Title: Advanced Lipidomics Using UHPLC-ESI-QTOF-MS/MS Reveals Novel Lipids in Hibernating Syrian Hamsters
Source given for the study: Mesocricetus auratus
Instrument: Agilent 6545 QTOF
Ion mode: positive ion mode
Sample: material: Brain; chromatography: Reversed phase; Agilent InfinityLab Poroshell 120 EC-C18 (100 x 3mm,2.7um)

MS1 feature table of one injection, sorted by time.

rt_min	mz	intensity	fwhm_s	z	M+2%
5.73	782.532	8.1e2	5	1	-
5.73	385.346	1.7e3	6	1	-
5.73	153.139	1.2e3	192	-	-
5.73	439.382	5.5e2	128	-	-
5.73	788.579	4.9e2	17	-	-
5.75	448.350	5.3e2	31	-	-
5.75	461.286	5.5e2	37	-	-
5.76	766.537	1.2e3	6	1	-
5.76	628.500	4.8e2	23	-	-
5.77	485.432	6.7e2	5	-	-
5.78	641.546	4.9e2	8	-	-
5.79	726.587	7.3e2	4	1	-
5.79	300.201	6.7e2	18	-	-
5.79	517.447	4.6e2	4	-	-
5.79	430.385	1.2e3	12	-	-
5.80	726.545	6.5e2	8	1	-
5.81	744.554	5.6e2	9	-	-
5.83	213.009	5.0e2	49	-	-
5.83	513.420	4.7e2	28	-	-
5.83	828.608	4.7e2	7	-	-
5.84	425.338	4.8e2	7	-	-
5.84	782.533	9.3e2	5	1	-
5.84	360.362	4.6e2	30	-	-
5.85	184.170	6.4e2	7	-	-
5.85	1123.522	4.4e2	5	-	-
5.86	623.502	4.7e2	4	-	-
5.86	657.235	6.8e2	7	-	-
5.86	429.290	4.6e2	4	-	-
5.86	1090.047	4.6e2	5	2	-
5.87	1079.056	5.6e2	6	-	-
5.87	1101.040	5.3e2	4	-	-
5.87	1112.533	5.3e2	4	-	-
5.88	830.625	7.0e2	11	1	-
5.88	1101.541	7.8e2	4	-	-
5.89	1079.558	7.4e2	5	-	-
5.89	801.583	5.7e2	12	-	-
5.89	443.305	4.5e2	20	-	-
5.90	103.131	9.1e2	11	-	-
5.90	167.154	5.3e2	16	-	-
5.90	638.583	1.3e3	6	1	-
